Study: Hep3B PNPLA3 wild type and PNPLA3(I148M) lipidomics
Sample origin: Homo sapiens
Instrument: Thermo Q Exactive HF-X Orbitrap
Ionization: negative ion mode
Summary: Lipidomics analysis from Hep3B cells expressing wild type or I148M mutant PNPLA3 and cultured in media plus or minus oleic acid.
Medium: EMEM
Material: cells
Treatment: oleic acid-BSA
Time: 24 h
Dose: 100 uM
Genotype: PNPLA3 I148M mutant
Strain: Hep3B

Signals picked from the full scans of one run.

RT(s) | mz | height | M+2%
982 | 1034.7368 | 3.0e5 | 20
982 | 1055.6215 | 4.5e4 | -
982 | 297.0592 | 4.1e4 | -
983 | 1129.6247 | 6.6e4 | -
983 | 857.5792 | 4.5e4 | -
983 | 748.6164 | 4.2e4 | -
983 | 643.5637 | 3.7e4 | -
984 | 734.5925 | 6.2e4 | -
985 | 983.8406 | 1.5e5 | 21
985 | 1051.8277 | 1.1e5 | -
985 | 666.6047 | 8.0e4 | -
985 | 988.7309 | 4.6e4 | -
986 | 850.6334 | 1.5e5 | -
986 | 1221.8207 | 8.7e4 | 27
986 | 779.5489 | 4.7e4 | -
986 | 812.6198 | 1.2e5 | -
987 | 1316.7675 | 2.1e5 | 35
987 | 1170.7663 | 1.4e5 | 63
987 | 1384.7540 | 7.5e4 | 32
987 | 1264.7535 | 7.3e4 | -
987 | 221.1544 | 5.6e4 | -
987 | 1310.7494 | 4.5e4 | -
987 | 1333.7410 | 4.5e4 | -
987 | 1197.7856 | 4.2e4 | -
987 | 249.0299 | 4.2e4 | -
987 | 1238.7523 | 4.1e4 | -
988 | 1134.7870 | 2.5e5 | 27
988 | 693.5692 | 1.7e5 | -
988 | 737.5770 | 1.3e5 | -
988 | 481.3325 | 1.1e5 | -
988 | 496.4819 | 9.2e4 | -
988 | 528.4700 | 7.8e4 | -
988 | 294.1794 | 6.5e4 | -
988 | 248.8898 | 5.1e4 | -
988 | 593.5881 | 4.6e4 | -
988 | 1044.7568 | 4.0e4 | -
989 | 368.9616 | 8.7e4 | -
989 | 500.4387 | 5.8e4 | -
989 | 541.4832 | 5.2e4 | -
989 | 513.4512 | 5.2e4 | -
989 | 683.5402 | 4.0e4 | -
989 | 939.6794 | 4.0e4 | -
989 | 277.1446 | 3.8e4 | -
990 | 760.6086 | 2.8e5 | -
990 | 556.5011 | 6.2e4 | -
990 | 249.0335 | 5.0e4 | -
990 | 682.5924 | 5.0e4 | -
991 | 910.6601 | 1.6e5 | -
991 | 632.5988 | 1.1e5 | -
991 | 796.6687 | 7.1e4 | -
992 | 668.5770 | 1.5e5 | 34
992 | 874.7006 | 1.4e5 | -
992 | 695.5964 | 9.2e4 | -
992 | 710.6508 | 6.1e4 | -
992 | 885.7065 | 5.1e4 | -
993 | 898.6998 | 3.7e4 | -
994 | 711.5598 | 5.9e4 | -
994 | 779.5473 | 4.6e4 | -
994 | 839.6199 | 4.1e4 | -
996 | 730.5767 | 1.7e5 | -
996 | 708.6155 | 5.6e4 | -
997 | 776.6022 | 5.8e4 | -
998 | 824.6184 | 2.0e5 | 23
998 | 736.5857 | 8.1e4 | -
998 | 348.9541 | 4.0e4 | -
998 | 650.5172 | 3.7e4 | -
999 | 830.5926 | 1.7e5 | -
999 | 624.5935 | 1.3e5 | -
1000 | 728.6420 | 1.2e5 | -
1000 | 786.6024 | 1.0e5 | -
1000 | 796.6299 | 8.8e4 | -
1000 | 848.6177 | 7.6e4 | -
1000 | 206.9420 | 5.4e4 | -
1001 | 778.6569 | 1.7e5 | -
1001 | 666.6034 | 1.3e5 | -
1001 | 202.9391 | 9.7e4 | -
1001 | 486.9967 | 7.9e4 | -
1001 | 236.1052 | 6.4e4 | -
1001 | 1192.7840 | 5.8e4 | -
1001 | 726.5419 | 5.7e4 | -
1001 | 859.6317 | 5.5e4 | -
1001 | 302.8298 | 5.3e4 | -
1001 | 229.9056 | 4.7e4 | -
1001 | 788.5442 | 4.3e4 | -
1001 | 326.1876 | 4.3e4 | -
1002 | 1340.2399 | 1.8e5 | 44
1002 | 692.9599 | 1.3e5 | -
1002 | 697.9606 | 1.2e5 | -
1002 | 687.3399 | 1.2e5 | -
1002 | 481.3322 | 9.0e4 | -
1002 | 678.5493 | 6.8e4 | -
1002 | 214.4926 | 6.8e4 | -
1002 | 766.7591 | 6.3e4 | -
1002 | 791.5378 | 5.0e4 | -
1002 | 718.6165 | 4.9e4 | -
1002 | 260.9160 | 4.1e4 | -
1002 | 239.1288 | 3.8e4 | -
1003 | 214.4881 | 1.4e5 | -
1003 | 1330.2102 | 1.4e5 | 70
1003 | 1086.7290 | 1.4e5 | -
1003 | 972.7365 | 1.2e5 | -
1003 | 654.6053 | 9.5e4 | -
1003 | 982.6538 | 6.3e4 | -
1003 | 1049.6380 | 6.3e4 | -
1003 | 722.5907 | 5.9e4 | -
1003 | 314.1122 | 5.8e4 | -
1003 | 728.5394 | 5.8e4 | -
1004 | 785.6533 | 1.5e5 | -
1004 | 280.9830 | 4.9e4 | -
1005 | 372.9016 | 4.1e4 | -
1006 | 836.6172 | 2.4e5 | 24
1006 | 991.9025 | 9.9e4 | -
1006 | 1001.8428 | 7.3e4 | -
1007 | 913.6635 | 3.2e5 | -
1007 | 1059.8906 | 1.0e5 | 26
1007 | 981.6508 | 9.7e4 | -
1007 | 940.6715 | 8.9e4 | -
1007 | 826.6787 | 8.7e4 | -
1007 | 719.5865 | 8.0e4 | -
1007 | 1125.8488 | 7.9e4 | -
1007 | 680.6206 | 4.4e4 | -
1007 | 975.6340 | 3.8e4 | -
1008 | 732.5925 | 3.9e4 | -
1008 | 758.6073 | 1.2e5 | -
1008 | 1182.8102 | 8.4e4 | -
1008 | 723.5933 | 5.2e4 | -
1009 | 747.6159 | 1.6e5 | -
1010 | 882.7045 | 3.3e5 | 14
1010 | 300.0965 | 1.4e5 | -
1010 | 778.6385 | 5.2e4 | -
1011 | 640.5803 | 6.0e4 | -
1012 | 641.5841 | 4.9e4 | -
1012 | 650.8689 | 3.9e4 | -
1013 | 809.6395 | 8.1e4 | -
1013 | 265.1479 | 3.9e4 | -
1014 | 786.6258 | 3.2e5 | 13
1014 | 801.6216 | 1.4e5 | -
1014 | 741.6522 | 9.4e4 | -
1014 | 244.9005 | 6.4e4 | -
1014 | 708.6080 | 4.4e4 | -
1016 | 763.6040 | 9.1e4 | -
1017 | 1083.7636 | 2.3e5 | -
1017 | 1057.7488 | 6.4e4 | -
1017 | 824.6198 | 5.0e4 | -
1018 | 894.6205 | 1.7e5 | 20
1019 | 748.6081 | 2.1e5 | 15
1019 | 762.6004 | 1.7e5 | -
1019 | 680.6202 | 1.7e5 | 20
1019 | 1194.8096 | 1.4e5 | 28
1019 | 769.5702 | 1.1e5 | -
1019 | 774.6235 | 8.2e4 | -
1019 | 796.6303 | 3.9e4 | -
1019 | 1084.7669 | 1.9e5 | -
1019 | 706.6361 | 1.1e5 | -
1019 | 962.6082 | 5.6e4 | -
1020 | 861.5936 | 5.2e4 | -
1020 | 1028.7702 | 3.9e4 | -
1021 | 242.9945 | 4.0e4 | -
1022 | 874.6337 | 3.1e5 | -
1022 | 1044.8566 | 3.8e4 | -
1023 | 970.6666 | 6.9e4 | -
1024 | 810.6826 | 2.6e5 | -
1024 | 873.6776 | 1.5e5 | -
1024 | 848.6562 | 1.1e5 | -
1024 | 992.6631 | 9.2e4 | -
1024 | 954.6982 | 4.8e4 | -
1024 | 845.6010 | 4.5e4 | -
1024 | 788.5449 | 3.7e4 | -
1024 | 1060.6505 | 3.7e4 | -
1025 | 774.6011 | 1.0e5 | -
1025 | 771.6397 | 8.0e4 | -
1025 | 1411.9036 | 4.9e4 | -
1026 | 766.6185 | 1.4e5 | -
1026 | 698.6310 | 1.0e5 | -
1026 | 778.6105 | 8.3e4 | -
1026 | 1059.7636 | 4.2e4 | -
1027 | 300.9754 | 8.4e4 | -
1027 | 920.6756 | 6.7e4 | -
1027 | 983.7323 | 6.3e4 | -
1027 | 744.5967 | 4.0e4 | -
1027 | 556.8807 | 4.0e4 | -
1027 | 886.6606 | 3.8e4 | -
1028 | 868.6058 | 1.1e5 | -
1028 | 953.6944 | 8.5e4 | -
1028 | 297.1530 | 8.4e4 | -
1030 | 781.6078 | 8.2e4 | -
1031 | 843.5930 | 1.4e5 | -
1032 | 241.9960 | 1.1e5 | -
1032 | 723.6263 | 6.6e4 | -
1032 | 721.5865 | 4.4e4 | -
1034 | 668.6206 | 2.1e5 | -
1034 | 736.6124 | 1.8e5 | -
1034 | 872.6386 | 8.4e4 | -
1034 | 696.6072 | 5.4e4 | -
1034 | 582.5305 | 4.1e4 | -
1035 | 888.6707 | 2.5e5 | -
1035 | 275.0764 | 4.8e4 | -
1036 | 982.6731 | 5.2e4 | -
1037 | 1035.7636 | 1.1e5 | 26
1037 | 918.6193 | 9.6e4 | -
1037 | 303.9135 | 4.0e4 | -
1038 | 694.6334 | 1.7e5 | -
1038 | 820.6451 | 1.0e5 | -
1038 | 778.6379 | 6.6e4 | -
1038 | 1058.6408 | 4.2e4 | -
1039 | 876.6447 | 1.0e5 | -
1039 | 890.6695 | 9.0e4 | -
1039 | 873.6417 | 5.2e4 | -
1039 | 629.4434 | 5.1e4 | -
1039 | 1675.3859 | 3.8e4 | -
1040 | 1063.6543 | 1.7e5 | 17
1040 | 1029.8684 | 1.2e5 | -
1040 | 1125.8489 | 1.2e5 | 31
1040 | 989.6495 | 1.1e5 | -
1040 | 1131.6412 | 1.0e5 | -
1040 | 849.6620 | 9.1e4 | -
1040 | 795.6351 | 6.8e4 | -
1040 | 713.5376 | 6.6e4 | -
1040 | 945.7276 | 5.7e4 | -
1040 | 917.6499 | 5.4e4 | -
1040 | 1011.6403 | 4.8e4 | -
1040 | 816.6083 | 4.1e4 | -
1040 | 1079.6295 | 3.7e4 | -
1041 | 995.6663 | 3.6e5 | 19
1041 | 991.9020 | 1.8e5 | 25
1041 | 1001.8416 | 1.3e5 | 58
1041 | 802.6240 | 1.1e5 | -
1041 | 897.6791 | 8.9e4 | -
1041 | 943.6531 | 7.0e4 | -
1041 | 214.4908 | 6.8e4 | -
1041 | 1057.6361 | 6.6e4 | -
1041 | 1193.6100 | 5.0e4 | -
1041 | 1059.8900 | 1.6e5 | 27
1041 | 1199.6283 | 6.5e4 | -
1041 | 1125.6226 | 6.0e4 | -
1041 | 891.6712 | 4.2e4 | -
1041 | 869.6070 | 4.0e4 | -
1041 | 741.5688 | 3.9e4 | -
1041 | 1267.6151 | 3.9e4 | -
1041 | 1008.8977 | 3.7e4 | -
1042 | 780.6347 | 1.2e5 | -
1042 | 712.6464 | 1.1e5 | -
1042 | 1132.6449 | 5.9e4 | -
1042 | 973.6706 | 5.2e4 | -
1042 | 876.6840 | 4.6e4 | -
1042 | 212.9644 | 4.2e4 | -
1042 | 1674.3801 | 4.2e4 | -
1043 | 1208.8258 | 2.0e5 | 30
1043 | 896.6756 | 1.6e5 | -
1043 | 732.6131 | 1.5e5 | -
1043 | 847.6635 | 5.0e4 | -
1043 | 986.7574 | 4.0e4 | -
1044 | 664.6250 | 2.6e5 | -
1044 | 812.5852 | 3.9e4 | -
1045 | 670.5916 | 3.2e5 | 38
1045 | 697.6104 | 2.3e5 | 18
1045 | 634.6144 | 1.9e5 | -
1045 | 794.5976 | 1.2e5 | 44
1045 | 214.4877 | 6.6e4 | -
1045 | 911.7059 | 4.8e4 | -
1045 | 1007.8975 | 3.8e4 | -
1045 | 714.5409 | 3.7e4 | -
1046 | 509.4939 | 2.9e5 | -
1046 | 826.6333 | 1.6e5 | -
1047 | 710.6275 | 1.2e5 | -
1047 | 778.6165 | 1.0e5 | -
1047 | 668.6209 | 8.0e4 | -
1047 | 473.2826 | 7.1e4 | -
1047 | 944.6600 | 4.3e4 | -
1049 | 1378.1086 | 1.5e5 | 38
1049 | 763.6024 | 7.8e4 | -
1049 | 1290.1531 | 6.9e4 | -
1049 | 862.6544 | 4.6e4 | -
1049 | 1023.7642 | 4.0e4 | -
1049 | 1300.0925 | 4.0e4 | -
1049 | 1327.1100 | 3.7e4 | -
1050 | 662.6095 | 6.2e4 | -
1052 | 870.7040 | 9.2e4 | -
1052 | 694.6356 | 8.2e4 | -
1052 | 764.6064 | 4.0e4 | -
1055 | 792.6185 | 5.5e4 | -
1057 | 846.6729 | 4.2e4 | -
1058 | 706.6359 | 2.3e5 | 14
1058 | 774.6226 | 2.1e5 | 17
1058 | 696.6081 | 3.8e4 | -
1058 | 852.6488 | 1.4e5 | -
1058 | 814.6357 | 1.3e5 | 18
1059 | 758.6078 | 7.9e4 | -
1060 | 784.6230 | 1.7e5 | -
1061 | 866.6650 | 1.3e5 | 19
1061 | 710.6223 | 1.1e5 | 37
1061 | 834.6285 | 9.1e4 | -
1061 | 737.6419 | 8.6e4 | -
1061 | 674.6459 | 5.8e4 | -
1063 | 652.6254 | 3.5e5 | 11
1063 | 720.6136 | 2.3e5 | -
1063 | 1085.7794 | 5.7e4 | -
1063 | 1006.7853 | 5.6e4 | -
1063 | 704.6571 | 4.2e4 | -
1065 | 750.6241 | 8.1e4 | -
1066 | 682.6370 | 1.1e5 | -
1069 | 747.6148 | 1.5e5 | -
1069 | 786.6383 | 6.7e4 | -
1069 | 1079.7522 | 5.4e4 | -
1070 | 985.7480 | 6.1e4 | -
1070 | 1105.7667 | 1.2e5 | -
1071 | 604.8716 | 4.3e4 | -
1073 | 854.6643 | 2.0e5 | -
1073 | 312.1721 | 4.6e4 | -
1073 | 248.8884 | 4.3e4 | -
1073 | 658.4780 | 4.1e4 | -
1073 | 747.6317 | 2.6e5 | -
1073 | 523.5096 | 2.1e5 | -
1073 | 214.4897 | 1.2e5 | -
1073 | 780.6727 | 8.1e4 | -
1073 | 792.6185 | 8.1e4 | -
1073 | 668.6131 | 5.8e4 | -
1073 | 302.8297 | 3.8e4 | -
1074 | 688.9579 | 4.3e4 | -
1075 | 236.9300 | 1.8e5 | -
1075 | 204.9399 | 1.2e5 | -
1075 | 884.7211 | 1.2e5 | -
1076 | 873.7079 | 2.1e5 | 23
1076 | 721.5868 | 4.2e4 | -
1076 | 249.0350 | 3.8e4 | -
1077 | 682.6369 | 4.8e4 | -
1081 | 843.5927 | 1.6e5 | -
1083 | 802.6332 | 1.1e5 | -
1083 | 841.6272 | 3.8e4 | -
1083 | 742.6319 | 5.9e4 | -
1084 | 860.5919 | 1.6e5 | -
1084 | 896.6364 | 1.1e5 | -
1084 | 964.6234 | 4.7e4 | -
1084 | 1141.8439 | 3.8e4 | -
1085 | 720.6517 | 1.2e5 | -
1085 | 788.6397 | 9.7e4 | -
1086 | 844.5956 | 1.1e5 | -
1086 | 719.5865 | 1.1e5 | -
1086 | 776.6391 | 8.3e4 | -
1087 | 708.6521 | 9.7e4 | -
1087 | 1039.9023 | 4.1e4 | -
1090 | 859.5889 | 2.3e5 | -
1090 | 666.6416 | 1.1e5 | -
1090 | 734.6297 | 5.5e4 | -
1090 | 720.5900 | 5.3e4 | -
1091 | 696.6519 | 1.8e5 | 10
1091 | 764.6400 | 1.4e5 | -
1093 | 762.6006 | 1.9e5 | -
1093 | 1369.9173 | 1.6e5 | 37
1096 | 737.5808 | 8.9e4 | -
1096 | 1419.9298 | 4.3e4 | -
1098 | 1445.9452 | 6.8e4 | -
1099 | 776.6392 | 2.6e5 | 22
1099 | 763.6042 | 1.0e5 | -
1099 | 698.6230 | 4.7e4 | -
1099 | 1417.9144 | 4.5e4 | -
1101 | 1446.9517 | 6.8e4 | -
1102 | 764.6399 | 6.7e4 | -
1103 | 696.6515 | 1.4e5 | -
1103 | 942.7180 | 7.5e4 | -
1103 | 1017.8378 | 4.1e4 | -
1104 | 748.6172 | 3.9e4 | -
1105 | 706.6728 | 4.8e4 | -
1106 | 1065.8113 | 1.1e5 | -
1107 | 887.7227 | 1.3e5 | -
1107 | 1443.9294 | 7.6e4 | -
1107 | 1472.9658 | 4.4e4 | -
1108 | 248.8853 | 3.8e4 | -
1109 | 1039.7952 | 3.5e5 | 24
1109 | 842.6656 | 4.5e4 | -
1109 | 888.7260 | 1.0e5 | -
1109 | 874.6914 | 5.6e4 | -
1109 | 595.5677 | 4.8e4 | -
1109 | 818.7251 | 4.4e4 | -
1110 | 234.9292 | 8.7e4 | -
1110 | 1013.7803 | 6.0e4 | -
1110 | 820.7405 | 5.7e4 | -
1110 | 249.0314 | 5.4e4 | -
1110 | 757.6467 | 3.9e4 | -
1111 | 1447.9642 | 2.7e5 | -
1111 | 537.5254 | 2.4e5 | -
1111 | 1469.9470 | 5.4e4 | 95
1113 | 848.6753 | 7.2e4 | -
1113 | 214.4906 | 5.3e4 | -
1113 | 1007.8972 | 4.1e4 | -
1114 | 1409.9486 | 5.9e4 | 44
1115 | 748.6457 | 2.2e5 | -
1116 | 670.6282 | 4.0e4 | -
1117 | 890.6858 | 5.5e4 | -
1118 | 1371.9322 | 1.7e5 | 36
1118 | 916.7025 | 9.9e4 | -
1119 | 722.6673 | 2.1e5 | -
1119 | 203.9406 | 4.7e4 | -
1120 | 790.6554 | 1.4e5 | -
1120 | 230.9313 | 7.7e4 | -
1121 | 1435.9638 | 4.5e4 | 64
1123 | 791.6588 | 5.7e4 | -
1123 | 698.4714 | 5.0e4 | -
1124 | 1419.9308 | 8.9e4 | -
1124 | 861.5925 | 7.0e4 | -
